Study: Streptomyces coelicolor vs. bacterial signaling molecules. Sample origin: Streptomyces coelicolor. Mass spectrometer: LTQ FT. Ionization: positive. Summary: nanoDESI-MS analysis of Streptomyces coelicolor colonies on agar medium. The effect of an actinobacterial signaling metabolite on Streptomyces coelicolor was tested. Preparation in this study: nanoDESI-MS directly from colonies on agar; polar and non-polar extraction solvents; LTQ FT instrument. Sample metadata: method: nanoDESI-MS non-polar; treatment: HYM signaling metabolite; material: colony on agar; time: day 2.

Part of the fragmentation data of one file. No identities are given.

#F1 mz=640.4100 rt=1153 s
| m/z | rel. int. |
|---|---|
| 318.2709 | 6 |
| 362.3190 | 7 |
| 431.1896 | 4 |
| 510.3902 | 6 |
| 538.3083 | 21 |
| 539.3091 | 7 |
| 556.4096 | 11 |
| 595.2990 | 100 |
| 596.4908 | 35 |
| 621.4558 | 14 |

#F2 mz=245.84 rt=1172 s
| m/z | rel. int. |
|---|---|
| 83.9861 | 4 |
| 85.9907 | 8 |
| 112.0778 | 4 |
| 112.9605 | 5 |
| 113.9690 | 5 |
| 119.9989 | 37 |
| 128.0034 | 4 |
| 129.0581 | 12 |
| 129.9534 | 4 |
| 132.0071 | 5 |
| 147.0793 | 8 |
| 148.0761 | 10 |
| 171.0855 | 6 |
| 181.0959 | 53 |
| 182.1434 | 8 |
| 185.1375 | 9 |
| 186.0571 | 5 |
| 199.1462 | 9 |
| 200.0714 | 19 |
| 213.0737 | 7 |
| 217.0787 | 88 |
| 218.1189 | 16 |
| 226.1319 | 4 |
| 227.0003 | 100 |
| 228.0559 | 68 |
| 229.1303 | 24 |
| 236.1232 | 14 |
| 236.8226 | 11 |

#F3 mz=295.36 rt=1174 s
| m/z | rel. int. |
|---|---|
| 115.9895 | 3 |
| 161.1817 | 5 |
| 166.0316 | 33 |
| 170.0761 | 4 |
| 234.1330 | 5 |
| 248.1379 | 7 |
| 249.1821 | 8 |
| 250.1140 | 6 |
| 251.1755 | 3 |
| 259.1823 | 4 |
| 262.3239 | 7 |
| 263.1569 | 13 |
| 264.2184 | 17 |
| 273.0643 | 5 |
| 276.0549 | 80 |
| 277.0716 | 100 |
| 278.1395 | 23 |
| 279.2126 | 12 |
| 285.1737 | 3 |
| 285.9945 | 14 |

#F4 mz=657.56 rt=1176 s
| m/z | rel. int. |
|---|---|
| 336.1826 | 7 |
| 362.2464 | 3 |
| 449.2444 | 9 |
| 538.3854 | 5 |
| 556.2164 | 100 |
| 557.3467 | 31 |
| 595.2964 | 58 |
| 596.4241 | 18 |
| 613.2426 | 27 |
| 614.3535 | 8 |
| 638.3334 | 4 |
| 639.2380 | 72 |
| 640.3709 | 26 |

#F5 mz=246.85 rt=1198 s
| m/z | rel. int. |
|---|---|
| 115.0014 | 5 |
| 116.1174 | 5 |
| 118.0168 | 24 |
| 128.9781 | 7 |
| 133.0023 | 16 |
| 147.0845 | 7 |
| 147.9763 | 7 |
| 149.0838 | 4 |
| 182.0282 | 8 |
| 184.0126 | 4 |
| 187.1374 | 6 |
| 200.0693 | 14 |
| 201.0344 | 22 |
| 202.1178 | 10 |
| 211.1529 | 6 |
| 217.1150 | 5 |
| 218.0861 | 10 |
| 219.1275 | 16 |
| 228.0024 | 33 |
| 229.0459 | 100 |
| 230.1358 | 12 |
| 236.9192 | 7 |

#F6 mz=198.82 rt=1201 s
| m/z | rel. int. |
|---|---|
| 104.9813 | 4 |
| 137.9977 | 16 |
| 152.0964 | 6 |
| 153.0557 | 7 |
| 154.0723 | 9 |
| 155.0257 | 7 |
| 156.0780 | 3 |
| 162.8794 | 25 |
| 170.0144 | 12 |
| 171.0105 | 4 |
| 179.8880 | 100 |
| 180.9439 | 69 |
| 182.0619 | 6 |

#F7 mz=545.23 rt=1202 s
| m/z | rel. int. |
|---|---|
| 204.9463 | 5 |
| 215.1454 | 6 |
| 230.0523 | 14 |
| 244.2295 | 4 |
| 303.1277 | 5 |
| 316.2172 | 6 |
| 331.2754 | 11 |
| 332.1772 | 4 |
| 345.2490 | 5 |
| 364.9869 | 6 |
| 427.2695 | 5 |
| 429.1751 | 4 |
| 431.2245 | 5 |
| 445.3662 | 4 |
| 447.3702 | 3 |
| 479.8129 | 4 |
| 500.0873 | 3 |
| 509.1920 | 6 |
| 513.4597 | 12 |
| 526.2321 | 26 |
| 527.2021 | 100 |
| 528.3680 | 29 |
| 529.3727 | 4 |
| 535.0001 | 6 |

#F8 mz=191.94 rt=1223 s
| m/z | rel. int. |
|---|---|
| 61.9087 | 11 |
| 118.9375 | 11 |
| 123.0999 | 4 |
| 145.0095 | 8 |
| 146.0002 | 11 |
| 148.9558 | 5 |
| 149.9490 | 6 |
| 162.0394 | 8 |
| 162.9365 | 9 |
| 164.0438 | 5 |
| 173.0199 | 100 |
| 173.9138 | 72 |
| 175.0403 | 6 |
| 182.0042 | 3 |
| 183.0481 | 41 |

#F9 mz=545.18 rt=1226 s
| m/z | rel. int. |
|---|---|
| 215.0934 | 4 |
| 227.1976 | 5 |
| 230.1280 | 8 |
| 316.2720 | 8 |
| 319.2161 | 4 |
| 331.1834 | 19 |
| 365.1944 | 7 |
| 427.3241 | 7 |
| 513.4501 | 11 |
| 526.3162 | 19 |
| 527.2062 | 100 |
| 528.3010 | 24 |
| 535.3649 | 4 |

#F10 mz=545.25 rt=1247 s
| m/z | rel. int. |
|---|---|
| 215.1323 | 3 |
| 230.0675 | 15 |
| 268.1432 | 4 |
| 316.2432 | 14 |
| 331.1516 | 17 |
| 332.2264 | 6 |
| 385.2807 | 5 |
| 413.2241 | 3 |
| 427.2807 | 5 |
| 430.1859 | 5 |
| 431.3207 | 4 |
| 443.7742 | 4 |
| 501.4110 | 3 |
| 526.3127 | 28 |
| 527.2792 | 100 |
| 528.4800 | 23 |
| 529.3162 | 3 |
